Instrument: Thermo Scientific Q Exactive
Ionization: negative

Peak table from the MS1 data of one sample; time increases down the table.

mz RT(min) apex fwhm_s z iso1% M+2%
126.020 10.05 1.2e5 31 - - -
94.005 10.05 8.7e4 114 - - -
220.996 10.05 8.2e4 57 - - -
231.050 10.05 4.7e4 21 - - -
145.070 10.05 4.2e4 41 - - -
299.006 10.08 9.0e4 27 - - -
235.974 10.08 7.4e4 34 - - -
179.035 10.08 4.5e4 11 - - -
123.989 10.10 1.0e5 40 - - -
222.915 10.10 4.6e4 30 - - -
283.029 10.12 6.3e4 30 - - -
256.996 10.15 8.9e4 29 - - -
156.943 10.15 4.5e4 14 - - -
132.030 10.17 1.3e5 13 - - -
153.092 10.17 7.4e4 7 - - -
223.025 10.17 5.4e4 6 - - -
280.957 10.17 4.5e4 33 - - -
174.105 10.20 4.4e5 9 1 7 -
132.982 10.20 3.9e5 26 - - -
199.098 10.20 2.6e5 9 - - -
254.171 10.20 2.4e5 9 - - -
297.157 10.20 1.9e5 9 - - -
129.019 10.20 1.1e5 9 - - -
159.015 10.20 1.0e5 34 - - -
380.164 10.20 9.6e4 9 - - -
261.944 10.20 7.7e4 10 - - -
361.156 10.20 7.6e4 9 - - -
156.121 10.20 7.3e4 7 - - -
197.082 10.20 5.9e4 10 - - -
240.964 10.20 5.8e4 33 - - -
320.142 10.20 4.8e4 9 - - -
112.104 10.20 3.9e4 7 - - -
90.971 10.22 4.2e5 13 - - -
221.951 10.22 2.7e5 11 - - -
201.113 10.22 1.6e5 7 - - -
134.061 10.22 1.0e5 10 - - -
94.030 10.22 9.8e4 13 - - -
144.975 10.22 8.2e4 23 - - -
182.010 10.22 5.4e4 7 - - -
237.092 10.24 3.8e5 7 - - -
171.066 10.24 3.3e5 9 1 8 -
221.067 10.24 3.0e5 7 - - -
105.019 10.24 1.8e5 9 - - -
116.035 10.24 1.7e5 9 - - -
108.022 10.24 1.2e5 9 - - -
173.057 10.24 1.2e5 6 - - -
176.093 10.24 1.2e5 11 - - -
182.057 10.24 9.7e4 7 - - -
142.996 10.24 9.0e4 26 - - -
343.072 10.24 9.0e4 6 - - -
108.029 10.24 8.7e4 10 - - -
185.082 10.24 8.4e4 23 - - -
96.960 10.24 6.7e4 9 - - -
218.044 10.24 6.3e4 7 - - -
217.107 10.24 6.2e4 23 - - -
109.029 10.24 6.1e4 10 - - -
215.093 10.24 6.1e4 13 - - -
213.077 10.24 5.7e4 9 - - -
112.937 10.24 5.4e4 9 - - -
152.072 10.24 5.0e4 9 - - -
243.124 10.24 4.9e4 7 - - -
110.025 10.24 4.5e4 41 - - -
241.108 10.24 4.2e4 10 - - -
304.034 10.24 4.2e4 6 - - -
278.065 10.24 4.1e4 7 - - -
200.969 10.24 3.8e4 9 - - -
348.140 10.27 2.9e5 9 - - -
127.077 10.27 2.0e5 9 - - -
117.929 10.27 1.8e5 14 - - -
99.926 10.27 1.2e5 14 - - -
135.030 10.27 9.3e4 21 - - -
224.057 10.27 7.9e4 7 - - -
259.057 10.27 7.4e4 6 - - -
171.041 10.27 7.4e4 7 - - -
192.061 10.27 7.2e4 6 - - -
112.040 10.27 6.5e4 19 - - -
272.883 10.27 5.2e4 16 - - -
139.043 10.27 4.9e4 9 - - -
159.041 10.27 4.9e4 6 - - -
285.135 10.27 4.6e4 7 - - -
315.114 10.27 4.4e4 7 - - -
221.093 10.27 4.3e4 6 - - -
281.039 10.27 4.3e4 9 - - -
136.892 10.29 1.6e5 16 - - -
130.134 10.29 1.6e5 7 - - -
160.089 10.29 1.4e5 9 - - -
81.046 10.29 8.1e4 10 - - -
114.934 10.29 8.0e4 14 - - -
283.142 10.29 6.3e4 7 - - -
287.065 10.29 6.3e4 7 - - -
240.155 10.29 5.9e4 7 - - -
135.895 10.29 5.8e4 13 - - -
189.077 10.29 5.6e4 16 - - -
115.921 10.29 4.4e4 26 - - -
118.927 10.29 4.3e4 13 - - -
173.082 10.31 2.5e5 9 - - -
125.036 10.31 5.3e4 27 - - -
182.989 10.31 4.7e4 26 - - -
72.993 10.36 1.1e5 102 - - -
204.913 10.36 4.6e4 41 - - -
235.072 10.39 1.8e5 9 - - -
122.072 10.39 6.1e4 9 - - -
166.062 10.39 5.5e4 16 - - -
147.987 10.39 5.3e4 10 - - -
432.084 10.39 3.8e4 11 - - -
313.120 10.41 2.6e5 11 1 18 -
201.077 10.41 3.9e4 26 - - -
112.052 10.46 3.1e5 63 - - -
281.108 10.46 2.2e5 13 1 13 -
145.014 10.46 1.5e5 14 - - -
278.001 10.46 1.0e5 23 - - -
236.953 10.46 8.3e4 33 - - -
251.097 10.46 6.0e4 14 - - -
130.040 10.48 2.0e5 8 1 11 -
130.061 10.48 1.4e5 98 - - -
181.147 10.48 1.0e5 17 - - -
162.056 10.48 8.7e4 14 - - -
327.064 10.48 6.8e4 7 - - -
140.964 10.48 6.5e4 18 - - -
249.981 10.48 5.9e4 10 - - -
208.985 10.48 5.2e4 6 - - -
94.951 10.48 5.1e4 18 - - -
181.064 10.51 3.3e5 14 1 13 6
399.096 10.51 2.3e5 11 1 20 -
356.029 10.51 2.0e5 14 1 18 33
354.032 10.51 1.9e5 13 - - -
130.135 10.51 1.7e5 8 - - -
276.054 10.51 1.6e5 11 - - -
216.043 10.51 1.1e5 10 - - -
417.060 10.51 9.4e4 8 - - -
441.081 10.51 9.2e4 13 - - -
468.100 10.51 7.0e4 17 - - -
218.022 10.51 6.9e4 23 - - -
279.992 10.51 6.3e4 8 - - -
602.153 10.51 5.7e4 7 - - -
133.053 10.51 5.1e4 13 - - -
278.035 10.51 4.8e4 16 - - -
136.077 10.51 4.3e4 14 - - -
296.007 10.51 4.1e4 13 - - -
95.011 10.51 4.1e4 29 - - -
366.150 10.51 4.1e4 14 - - -
322.078 10.51 4.0e4 14 - - -
992.289 10.51 3.9e4 6 - - -
586.178 10.53 4.0e5 11 1 26 -
238.025 10.53 3.6e5 18 1 9 32
134.061 10.53 1.8e5 14 - - -
107.050 10.53 1.7e5 16 - - -
789.235 10.53 1.2e5 11 1 42 -
278.044 10.53 9.7e4 17 - - -
608.160 10.53 9.1e4 17 - - -
208.935 10.53 8.0e4 26 - - -
137.987 10.53 4.4e4 13 - - -
178.984 10.53 4.1e4 23 - - -
105.046 10.53 3.9e4 28 - - -
235.954 10.55 1.4e5 24 - - -
186.104 10.55 6.7e4 107 - - -
236.024 10.55 5.5e4 18 - - -
72.009 10.55 5.4e4 107 - - -
196.994 10.62 1.5e5 64 - - -
427.086 10.62 1.1e5 24 - - -
179.992 10.62 9.5e4 10 - - -
344.073 10.62 8.9e4 31 - - -
198.954 10.62 6.6e4 94 - - -
421.078 10.62 6.3e4 20 - - -
176.984 10.65 9.2e4 68 - - -
115.076 10.67 4.5e5 227 - - -
284.052 10.67 2.7e5 31 - - -
115.004 10.67 1.2e5 10 - - -
86.025 10.67 7.3e4 100 - - -
420.105 10.67 6.6e4 16 - - -
287.026 10.67 4.4e4 30 - - -
159.066 10.69 9.0e4 18 - - -
308.013 10.72 1.4e5 27 - - -
115.007 10.72 6.8e4 67 - - -
130.135 10.74 1.6e5 14 - - -
242.041 10.74 1.2e5 24 - - -
379.091 10.74 6.2e4 17 - - -
324.044 10.74 5.8e4 18 - - -
348.005 10.74 4.1e4 24 - - -
260.007 10.77 4.6e4 31 - - -
126.905 10.81 4.1e5 21 - - -
76.970 10.81 3.9e5 75 - - -
212.060 10.81 2.4e5 6 - - -
119.947 10.81 9.5e4 57 - - -
164.035 10.81 4.6e4 54 - - -
112.052 10.84 3.0e5 38 - - -
293.176 10.84 1.3e5 53 1 21 -
232.050 10.84 7.3e4 17 - - -
534.151 10.84 6.3e4 17 - - -
148.041 10.84 6.2e4 41 - - -
258.921 10.84 5.1e4 48 - - -
118.051 10.84 4.5e4 40 - - -
255.133 10.86 4.4e5 11 1 13 -
292.034 10.86 3.4e5 16 1 11 41
130.040 10.86 2.1e5 31 - - -
120.016 10.86 9.2e4 66 - - -
258.083 10.86 9.0e4 18 - - -
161.045 10.86 8.4e4 11 - - -
265.148 10.86 8.3e4 23 - - -
254.107 10.86 7.1e4 11 - - -
